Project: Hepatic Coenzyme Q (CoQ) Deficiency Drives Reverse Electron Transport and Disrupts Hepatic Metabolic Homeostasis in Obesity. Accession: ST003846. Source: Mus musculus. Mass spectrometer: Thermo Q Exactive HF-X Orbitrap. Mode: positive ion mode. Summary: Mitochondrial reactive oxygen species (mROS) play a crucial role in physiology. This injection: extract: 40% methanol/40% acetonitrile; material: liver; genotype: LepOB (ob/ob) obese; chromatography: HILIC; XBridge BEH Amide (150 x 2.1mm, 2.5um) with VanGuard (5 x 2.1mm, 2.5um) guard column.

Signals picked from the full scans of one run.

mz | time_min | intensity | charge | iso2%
102.075 | 7.35 | 2.5e4 | - | -
224.891 | 7.35 | 1.9e4 | - | -
187.004 | 7.35 | 1.7e4 | - | -
240.056 | 7.37 | 1.2e5 | - | -
129.103 | 7.37 | 1.2e5 | - | -
130.159 | 7.37 | 9.6e4 | - | -
104.960 | 7.37 | 8.8e4 | - | -
192.888 | 7.37 | 8.2e4 | - | -
222.893 | 7.37 | 7.6e4 | - | -
147.045 | 7.37 | 7.2e4 | - | -
465.056 | 7.37 | 2.6e4 | - | -
253.239 | 7.37 | 2.6e4 | - | -
683.160 | 7.37 | 2.4e4 | - | -
144.919 | 7.37 | 2.3e4 | - | -
229.034 | 7.37 | 2.1e4 | - | -
147.978 | 7.39 | 6.7e4 | - | -
381.074 | 7.39 | 5.9e4 | - | -
267.885 | 7.39 | 5.4e4 | - | -
464.118 | 7.39 | 4.9e4 | - | -
278.938 | 7.39 | 3.9e4 | - | -
435.078 | 7.39 | 2.8e4 | - | -
104.953 | 7.39 | 2.3e4 | - | -
246.998 | 7.39 | 2.0e4 | - | -
322.848 | 7.41 | 6.6e4 | - | -
326.844 | 7.41 | 4.2e4 | - | -
343.004 | 7.41 | 3.3e4 | - | -
302.160 | 7.41 | 2.7e4 | - | -
633.145 | 7.41 | 2.1e4 | - | -
189.998 | 7.41 | 2.1e4 | - | -
616.195 | 7.43 | 8.4e4 | - | -
426.161 | 7.43 | 6.6e4 | - | -
442.127 | 7.43 | 5.7e4 | - | -
610.178 | 7.43 | 4.8e4 | - | -
240.181 | 7.43 | 4.4e4 | - | -
280.007 | 7.43 | 3.7e4 | - | -
464.109 | 7.43 | 3.1e4 | - | -
101.060 | 7.43 | 2.7e4 | - | -
241.100 | 7.43 | 1.9e4 | - | -
378.060 | 7.46 | 4.7e4 | - | -
449.991 | 7.46 | 4.4e4 | - | -
281.089 | 7.46 | 4.1e4 | - | -
232.170 | 7.46 | 2.2e4 | - | -
196.155 | 7.46 | 2.0e4 | - | -
356.078 | 7.48 | 1.6e5 | - | -
320.032 | 7.48 | 1.5e5 | - | -
362.095 | 7.48 | 1.4e5 | - | -
302.074 | 7.48 | 1.3e5 | - | -
198.975 | 7.48 | 1.1e5 | - | -
316.163 | 7.48 | 1.1e5 | - | -
537.697 | 7.48 | 9.1e4 | - | -
361.059 | 7.48 | 7.3e4 | - | -
322.030 | 7.48 | 7.0e4 | - | -
277.084 | 7.48 | 6.6e4 | - | -
559.177 | 7.48 | 5.3e4 | - | -
492.670 | 7.48 | 5.1e4 | - | -
451.990 | 7.48 | 4.0e4 | - | -
410.963 | 7.48 | 4.0e4 | - | -
621.221 | 7.48 | 3.9e4 | - | -
342.114 | 7.48 | 3.8e4 | - | -
288.916 | 7.48 | 3.3e4 | - | -
324.056 | 7.48 | 3.1e4 | - | -
252.940 | 7.48 | 3.0e4 | - | -
361.110 | 7.48 | 2.5e4 | - | -
498.133 | 7.48 | 2.3e4 | - | -
328.988 | 7.48 | 1.9e4 | - | -
71.073 | 7.48 | 1.9e4 | - | -
239.216 | 7.48 | 1.6e4 | - | -
239.082 | 7.48 | 1.6e4 | - | -
298.064 | 7.50 | 1.2e5 | - | -
86.097 | 7.50 | 4.1e4 | - | -
470.126 | 7.50 | 4.0e4 | - | -
360.124 | 7.50 | 3.9e4 | - | -
280.179 | 7.50 | 3.8e4 | - | -
400.117 | 7.50 | 3.1e4 | - | -
175.123 | 7.50 | 3.1e4 | - | -
161.130 | 7.50 | 2.9e4 | - | -
98.985 | 7.50 | 2.7e4 | - | -
125.108 | 7.50 | 2.4e4 | - | -
286.918 | 7.50 | 2.0e4 | - | -
219.048 | 7.50 | 2.0e4 | - | -
116.107 | 7.50 | 2.0e4 | - | -
327.008 | 7.50 | 1.8e4 | - | -
236.993 | 7.50 | 1.8e4 | - | -
236.129 | 7.50 | 1.5e4 | - | -
258.188 | 7.52 | 6.5e4 | - | -
345.002 | 7.52 | 2.9e4 | - | -
241.030 | 7.52 | 2.7e4 | - | -
314.147 | 7.52 | 1.9e4 | - | -
241.059 | 7.52 | 1.6e4 | - | -
352.962 | 7.52 | 1.5e4 | - | -
247.129 | 7.54 | 4.7e4 | - | -
622.209 | 7.54 | 3.6e4 | - | -
130.078 | 7.54 | 2.3e4 | - | -
312.970 | 7.54 | 1.6e4 | - | -
274.942 | 7.56 | 1.4e5 | - | -
318.987 | 7.56 | 2.4e4 | - | -
289.008 | 7.56 | 2.0e4 | - | -
229.034 | 7.56 | 1.8e4 | - | -
252.993 | 7.56 | 1.5e4 | - | -
233.150 | 7.58 | 1.2e5 | - | -
